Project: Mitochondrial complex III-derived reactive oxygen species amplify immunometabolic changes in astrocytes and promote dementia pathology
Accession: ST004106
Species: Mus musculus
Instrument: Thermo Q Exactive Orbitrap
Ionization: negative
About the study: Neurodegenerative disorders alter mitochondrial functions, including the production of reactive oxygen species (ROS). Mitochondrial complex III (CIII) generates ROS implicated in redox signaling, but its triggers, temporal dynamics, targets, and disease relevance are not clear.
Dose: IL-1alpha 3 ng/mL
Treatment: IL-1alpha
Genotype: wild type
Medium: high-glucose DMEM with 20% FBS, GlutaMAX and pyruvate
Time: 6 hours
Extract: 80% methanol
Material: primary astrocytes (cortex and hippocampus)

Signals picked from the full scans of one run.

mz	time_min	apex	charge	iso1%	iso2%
112.015	0.18	1.3e5	-	-	-
121.041	0.18	3.4e4	-	-	-
125.900	0.25	2.4e4	-	-	-
112.015	0.63	1.2e5	-	-	-
121.041	0.63	3.0e4	-	-	-
121.041	1.07	2.9e4	-	-	-
147.030	1.09	6.9e4	-	-	-
147.030	1.23	6.5e4	-	-	-
147.030	1.32	6.9e4	-	-	-
147.030	1.52	6.5e4	-	-	-
143.991	1.59	4.1e4	-	-	-
246.981	1.59	3.9e4	-	-	-
817.502	1.70	1.1e5	1	42	-
843.516	1.70	8.1e4	1	53	-
845.531	1.70	6.7e4	1	45	-
819.517	1.70	5.9e4	1	65	-
867.517	1.70	5.4e4	1	45	-
795.517	1.70	5.0e4	-	-	-
869.532	1.70	5.0e4	-	-	-
821.531	1.70	3.7e4	-	-	-
865.503	1.70	3.2e4	-	-	-
871.544	1.70	3.0e4	-	-	-
305.179	1.72	1.6e5	1	15	-
489.277	1.72	1.3e5	1	36	-
915.598	1.72	1.0e5	1	74	28
841.502	1.72	6.4e4	1	52	-
485.068	1.72	3.9e4	-	-	-
153.868	1.72	3.5e4	-	-	-
951.575	1.72	3.0e4	-	-	-
465.304	1.72	2.7e4	-	-	-
655.421	1.74	2.8e5	1	45	9
701.535	1.74	8.4e4	1	47	-
691.398	1.74	4.1e4	-	-	-
727.442	1.74	4.0e4	-	-	-
605.408	1.74	3.8e4	-	-	-
816.533	1.74	3.5e4	-	-	-
788.519	1.76	2.1e5	1	61	-
890.590	1.76	1.2e5	1	51	-
703.551	1.76	1.2e5	1	44	-
433.140	1.76	9.4e4	1	29	-
868.569	1.76	9.3e4	1	67	-
824.580	1.76	7.7e4	-	-	-
695.311	1.76	6.6e4	-	-	-
589.414	1.76	5.6e4	-	-	-
90.958	1.76	5.1e4	-	-	-
914.588	1.76	3.3e4	-	-	-
816.575	1.78	3.6e5	1	50	-
762.504	1.78	2.1e5	1	54	-
772.528	1.78	2.0e5	1	66	-
746.512	1.78	2.0e5	1	69	-
892.606	1.78	1.7e5	1	48	-
820.566	1.78	1.5e5	1	53	24
774.542	1.78	1.4e5	1	53	-
894.622	1.78	1.4e5	1	62	-
842.551	1.78	1.3e5	1	50	-
852.611	1.78	9.3e4	1	40	-
870.579	1.78	7.5e4	1	59	-
242.176	1.78	7.3e4	-	-	-
854.588	1.78	6.8e4	1	63	-
850.595	1.78	6.1e4	-	-	-
240.058	1.78	5.7e4	-	-	-
852.574	1.78	5.2e4	1	72	-
826.560	1.78	5.1e4	-	-	-
888.573	1.78	4.2e4	-	-	-
736.491	1.78	3.9e4	-	-	-
96.291	1.78	3.7e4	-	-	-
93.401	1.78	3.7e4	-	-	-
813.547	1.78	3.4e4	-	-	-
166.040	1.78	3.4e4	-	-	-
671.416	1.78	3.2e4	-	-	-
421.226	1.78	3.1e4	-	-	-
596.525	1.78	2.9e4	-	-	-
846.583	1.78	2.7e4	-	-	-
675.519	1.78	2.5e4	-	-	-
239.059	1.80	3.5e5	-	-	-
764.519	1.80	3.3e5	1	49	-
844.606	1.80	3.1e5	1	54	-
165.041	1.80	2.9e5	-	-	-
738.507	1.80	1.6e5	-	-	-
343.169	1.80	1.2e5	-	-	-
776.558	1.80	1.0e5	1	46	-
826.593	1.80	4.6e4	-	-	-
792.577	1.82	3.0e5	1	46	-
388.155	1.82	2.0e5	1	25	-
313.078	1.82	2.0e5	-	-	-
287.142	1.82	1.5e5	2	24	-
794.546	1.82	7.6e4	1	53	39
814.560	1.82	6.7e4	-	-	-
489.343	1.82	6.0e4	-	-	-
186.113	1.82	5.9e4	-	-	-
467.304	1.82	5.5e4	-	-	-
135.895	1.82	5.2e4	-	-	-
90.958	1.82	4.6e4	-	-	-
740.518	1.82	3.5e4	-	-	-
91.069	1.82	2.4e4	-	-	-
838.559	1.84	3.0e5	1	54	-
883.533	1.84	2.3e5	1	52	-
836.543	1.84	2.1e5	1	49	-
750.543	1.84	2.0e5	1	50	18
339.199	1.84	1.8e5	1	25	-
309.174	1.84	1.5e5	-	-	-
835.532	1.84	1.3e5	-	-	-
158.910	1.84	1.1e5	-	-	-
804.575	1.84	1.0e5	1	69	-
250.145	1.84	8.8e4	-	-	-
786.529	1.84	7.2e4	-	-	-
862.558	1.84	6.1e4	1	75	-
112.922	1.84	5.5e4	-	-	-
160.935	1.84	4.5e4	-	-	-
337.205	1.84	4.4e4	-	-	-
389.291	1.84	4.4e4	-	-	-
241.056	1.84	4.2e4	-	-	-
782.496	1.84	3.7e4	-	-	-
825.584	1.84	3.6e4	-	-	-
87.843	1.84	2.7e4	-	-	-
213.015	1.84	2.6e4	-	-	-
788.545	1.86	1.6e5	-	-	-
274.124	1.86	1.3e5	-	-	-
280.135	1.86	1.1e5	-	-	-
297.279	1.86	8.1e4	-	-	-
467.264	1.86	7.8e4	-	-	-
742.538	1.86	6.4e4	-	-	-
283.279	1.86	5.0e4	-	-	-
832.511	1.86	4.9e4	-	-	-
388.252	1.86	4.4e4	-	-	-
70.818	1.86	4.2e4	-	-	-
73.250	1.86	4.0e4	-	-	-
235.181	1.86	3.7e4	-	-	-
714.507	1.86	3.4e4	-	-	-
70.565	1.86	3.3e4	-	-	-
722.512	1.88	2.6e5	1	54	21
309.279	1.88	2.4e5	-	-	-
293.179	1.88	2.2e5	1	19	-
333.279	1.88	1.6e5	1	21	-
354.247	1.88	1.5e5	1	30	-
857.517	1.88	9.6e4	1	61	-
716.522	1.88	9.5e4	1	53	-
465.288	1.88	7.9e4	-	-	-
353.200	1.88	7.6e4	-	-	-
473.217	1.88	7.5e4	-	-	-
445.199	1.88	6.5e4	-	-	-
808.512	1.88	5.5e4	-	-	-
787.596	1.88	4.9e4	-	-	-
404.150	1.88	3.8e4	-	-	-
417.322	1.88	3.7e4	-	-	-
834.528	1.90	2.2e5	-	-	-
810.528	1.90	2.1e5	1	59	-
458.239	1.90	1.1e5	-	-	-
792.539	1.90	8.1e4	1	68	-
739.511	1.90	7.9e4	-	-	-
266.119	1.90	7.5e4	-	-	-
205.159	1.90	7.4e4	-	-	-
790.530	1.90	7.3e4	-	-	-
547.261	1.90	7.2e4	-	-	-
319.264	1.90	6.6e4	-	-	-
471.259	1.90	4.2e4	-	-	-
319.241	1.90	3.5e4	-	-	-
911.562	1.90	3.5e4	-	-	-
761.580	1.92	2.8e5	1	45	13
311.295	1.92	1.8e5	1	26	-
272.119	1.92	1.3e5	-	-	-
759.565	1.92	8.7e4	1	39	-
341.269	1.92	7.8e4	-	-	-
760.514	1.92	7.2e4	-	-	-
411.238	1.92	7.0e4	-	-	-
321.173	1.92	7.0e4	-	-	-
309.109	1.92	4.5e4	-	-	-
397.226	1.92	4.2e4	-	-	-
295.155	1.92	4.1e4	-	-	-
381.231	1.92	4.0e4	-	-	-
384.312	1.92	3.9e4	-	-	-
763.559	1.92	3.3e4	-	-	-
301.217	1.94	3.2e5	1	20	25
307.264	1.94	2.7e5	1	19	-
297.152	1.94	2.0e5	1	19	-
295.264	1.94	1.4e5	-	-	-
223.028	1.94	9.0e4	-	-	-
339.209	1.94	7.3e4	-	-	-
768.548	1.94	6.9e4	-	-	-
278.220	1.94	6.7e4	-	-	-
295.093	1.94	6.4e4	-	-	-
363.209	1.94	5.3e4	-	-	-
832.606	1.94	5.1e4	-	-	-
310.283	1.94	5.1e4	-	-	-
356.263	1.94	5.1e4	-	-	-
239.067	1.94	4.9e4	-	-	-
299.222	1.94	4.5e4	-	-	-
221.154	1.94	3.4e4	-	-	-
211.134	1.96	2.0e5	-	-	-
327.253	1.96	6.3e4	-	-	-
291.233	1.96	6.0e4	-	-	-
794.577	1.96	4.8e4	-	-	-
317.250	1.96	4.1e4	-	-	-
871.689	1.96	4.0e4	-	-	-
136.991	1.96	3.2e4	-	-	-
161.035	1.96	3.2e4	-	-	-
75.810	1.96	2.8e4	-	-	-
393.228	1.98	1.0e5	-	-	-
789.610	1.98	7.9e4	1	62	-
294.065	1.98	6.1e4	-	-	-
700.527	1.98	5.2e4	-	-	-
778.567	1.98	4.8e4	-	-	-
556.304	1.98	4.6e4	-	-	-
122.025	2.00	3.3e5	-	-	-
251.201	2.00	3.0e5	-	-	-
307.145	2.00	2.8e5	1	20	-
259.111	2.00	2.4e5	2	22	-
141.019	2.00	9.6e4	-	-	-
351.220	2.00	5.6e4	-	-	-
379.251	2.00	3.7e4	-	-	-
219.175	2.00	3.6e4	-	-	-
257.212	2.00	3.3e4	-	-	-
249.186	2.02	3.0e5	1	21	-
277.217	2.02	2.8e5	-	-	-
319.227	2.02	1.1e5	-	-	-
295.069	2.02	1.1e5	-	-	-
247.170	2.02	4.9e4	-	-	-
447.215	2.02	4.9e4	-	-	-
121.041	2.02	3.7e4	-	-	-
789.549	2.04	9.1e4	-	-	-
281.142	2.04	7.0e4	-	-	-
337.236	2.04	4.6e4	-	-	-
104.035	2.04	3.0e4	-	-	-
225.186	2.06	1.9e5	1	19	-
528.272	2.06	1.8e5	1	31	-
311.222	2.06	9.9e4	-	-	-
353.048	2.06	7.4e4	-	-	-
293.212	2.06	5.9e4	-	-	-
243.196	2.06	5.6e4	-	-	-
225.062	2.06	5.1e4	-	-	-
267.062	2.06	4.7e4	-	-	-
724.521	2.06	4.1e4	-	-	-
399.220	2.06	4.1e4	-	-	-
145.025	2.06	2.5e4	-	-	-
299.259	2.08	2.5e5	1	19	-
277.180	2.08	1.4e5	-	-	-
195.139	2.08	1.4e5	-	-	-
447.134	2.08	1.1e5	-	-	-
252.205	2.08	4.5e4	-	-	-
229.054	2.08	4.3e4	-	-	-
113.061	2.08	3.6e4	-	-	-
283.079	2.08	3.6e4	-	-	-
149.035	2.08	3.5e4	-	-	-
99.028	2.08	3.2e4	-	-	-
223.134	2.08	3.1e4	-	-	-
339.181	2.10	1.3e5	1	24	-
277.144	2.10	1.3e5	-	-	-
295.227	2.10	1.1e5	-	-	-
492.345	2.10	9.3e4	-	-	-
173.025	2.10	8.6e4	-	-	-
552.272	2.10	8.2e4	-	-	-
375.157	2.10	6.7e4	-	-	-
215.038	2.10	6.6e4	-	-	-
484.364	2.10	5.7e4	-	-	-
235.170	2.10	5.1e4	-	-	-
213.186	2.12	3.7e5	-	-	-
584.356	2.12	1.0e5	-	-	-
604.362	2.12	6.8e4	-	-	-
236.096	2.12	6.1e4	-	-	-
217.180	2.12	5.3e4	-	-	-
566.382	2.12	5.2e4	-	-	-
351.127	2.12	5.0e4	-	-	-
299.201	2.12	4.7e4	-	-	-
365.138	2.12	4.4e4	-	-	-
223.170	2.12	4.3e4	-	-	-
145.062	2.12	3.5e4	-	-	-
608.392	2.12	2.8e4	-	-	-
564.366	2.12	2.7e4	-	-	-
271.228	2.14	2.9e5	-	-	-
296.044	2.14	5.2e4	-	-	-
255.196	2.14	5.0e4	-	-	-
630.377	2.14	4.5e4	-	-	-
506.288	2.14	4.2e4	-	-	-
243.160	2.14	3.4e4	-	-	-
101.035	2.14	3.3e4	-	-	-
116.934	2.14	2.8e4	-	-	-
241.181	2.16	1.1e5	-	-	-
538.351	2.16	8.4e4	-	-	-
283.191	2.16	6.6e4	-	-	-
628.361	2.16	4.7e4	-	-	-
192.066	2.16	4.1e4	-	-	-
626.345	2.16	4.0e4	-	-	-
153.055	2.16	3.0e4	-	-	-
169.050	2.16	2.5e4	-	-	-
155.027	2.18	7.9e4	-	-	-
269.139	2.18	7.5e4	-	-	-
558.333	2.18	6.3e4	-	-	-
528.308	2.18	4.7e4	-	-	-
168.066	2.18	4.0e4	-	-	-
270.207	2.18	3.9e4	-	-	-
329.152	2.18	3.4e4	-	-	-
604.326	2.18	3.0e4	-	-	-
197.056	2.18	2.6e4	-	-	-
464.314	2.20	1.2e5	-	-	-
313.238	2.20	8.8e4	-	-	-
568.361	2.20	8.1e4	-	-	-
197.154	2.20	7.2e4	-	-	-
272.231	2.20	6.1e4	-	-	-
249.149	2.20	5.0e4	-	-	-
259.137	2.20	4.7e4	-	-	-
239.165	2.20	4.1e4	-	-	-
140.072	2.20	3.8e4	-	-	-
145.087	2.20	2.6e4	-	-	-
413.200	2.20	2.5e4	-	-	-
265.181	2.20	2.4e4	-	-	-
602.346	2.22	2.2e5	1	34	-
482.294	2.22	1.3e5	1	27	-
244.137	2.22	9.8e4	-	-	-
480.309	2.22	9.7e4	-	-	-
241.108	2.22	4.8e4	-	-	-
341.160	2.22	3.7e4	-	-	-
181.054	2.22	3.0e4	-	-	-
531.305	2.22	2.6e4	-	-	-
185.154	2.24	2.7e5	1	13	-
556.324	2.24	1.9e5	1	30	-
552.330	2.24	1.8e5	-	-	-
524.278	2.24	1.1e5	1	30	-
462.299	2.24	1.0e5	-	-	-
215.165	2.24	8.4e4	-	-	-
578.346	2.24	7.8e4	-	-	-
458.348	2.24	5.6e4	-	-	-
179.046	2.24	3.8e4	-	-	-
532.298	2.24	3.2e4	-	-	-
456.332	2.24	2.9e4	-	-	-
367.064	2.26	2.4e5	1	22	-
227.165	2.26	6.9e4	-	-	-
526.293	2.26	5.1e4	-	-	-
154.062	2.26	3.0e4	-	-	-
183.139	2.26	2.6e4	-	-	-
230.996	2.28	3.2e5	-	-	-
315.253	2.28	8.3e4	-	-	-
401.087	2.28	6.9e4	-	-	-
202.029	2.28	3.1e4	-	-	-
465.318	2.28	2.9e4	-	-	-
239.092	2.28	2.8e4	-	-	-
478.293	2.30	1.3e5	-	-	-
165.030	2.30	4.6e4	-	-	-
201.149	2.30	3.3e4	-	-	-
409.236	2.30	2.8e4	-	-	-
170.020	2.30	2.8e4	-	-	-
481.313	2.30	2.6e4	-	-	-
540.366	2.30	2.5e4	-	-	-
463.302	2.30	2.5e4	-	-	-
500.278	2.32	2.1e5	1	28	-
436.283	2.32	1.3e5	-	-	-
540.330	2.32	8.2e4	1	36	-
566.346	2.32	4.4e4	-	-	-
162.056	2.32	2.9e4	-	-	-
238.127	2.32	2.7e4	-	-	-
530.301	2.34	1.1e5	-	-	-
179.071	2.34	3.2e4	-	-	-
232.994	2.34	2.5e4	-	-	-
213.149	2.36	2.0e5	1	13	-
253.144	2.36	7.0e4	-	-	-
285.207	2.36	5.5e4	-	-	-
553.334	2.36	4.9e4	-	-	-
225.007	2.36	2.6e4	-	-	-
152.996	2.36	2.5e4	-	-	-
153.868	2.36	2.4e4	-	-	-
526.314	2.38	7.4e4	1	29	-
142.014	2.38	4.1e4	-	-	-
437.286	2.38	3.5e4	-	-	-
236.078	2.38	3.2e4	-	-	-
479.297	2.38	3.1e4	-	-	-
158.910	2.40	9.9e4	-	-	-
169.123	2.40	7.9e4	-	-	-
293.645	2.40	5.0e4	-	-	-
132.868	2.40	3.2e4	-	-	-
215.128	2.40	2.8e4	-	-	-
199.007	2.42	4.6e4	-	-	-
249.032	2.42	4.2e4	-	-	-
215.033	2.42	2.6e4	-	-	-
452.278	2.44	8.2e4	-	-	-
144.045	2.44	6.8e4	-	-	-
483.169	2.44	5.8e4	-	-	-
254.030	2.47	6.5e4	-	-	-
377.200	2.47	2.7e4	-	-	-
187.134	2.49	6.5e4	-	-	-
270.025	2.51	9.9e4	-	-	-
270.117	2.51	6.6e4	-	-	-
220.101	2.51	2.9e4	-	-	-
387.194	2.53	3.2e4	-	-	-
229.180	2.53	2.6e4	-	-	-
351.217	2.55	1.2e5	1	20	-
199.134	2.55	7.2e4	-	-	-
182.009	2.55	2.9e4	-	-	-
329.190	2.57	2.2e5	1	17	-
150.002	2.57	4.1e4	-	-	-
280.622	2.57	2.9e4	-	-	-
201.113	2.59	6.4e4	-	-	-
248.080	2.59	5.4e4	2	39	-
155.108	2.59	4.0e4	-	-	-
177.092	2.59	3.5e4	-	-	-
208.934	2.59	2.8e4	-	-	-
277.017	2.61	4.2e4	-	-	-
287.222	2.61	3.2e4	-	-	-
160.907	2.61	2.4e4	-	-	-
599.320	2.66	5.0e4	-	-	-
619.288	2.66	4.1e4	-	-	-
183.004	2.66	3.9e4	-	-	-
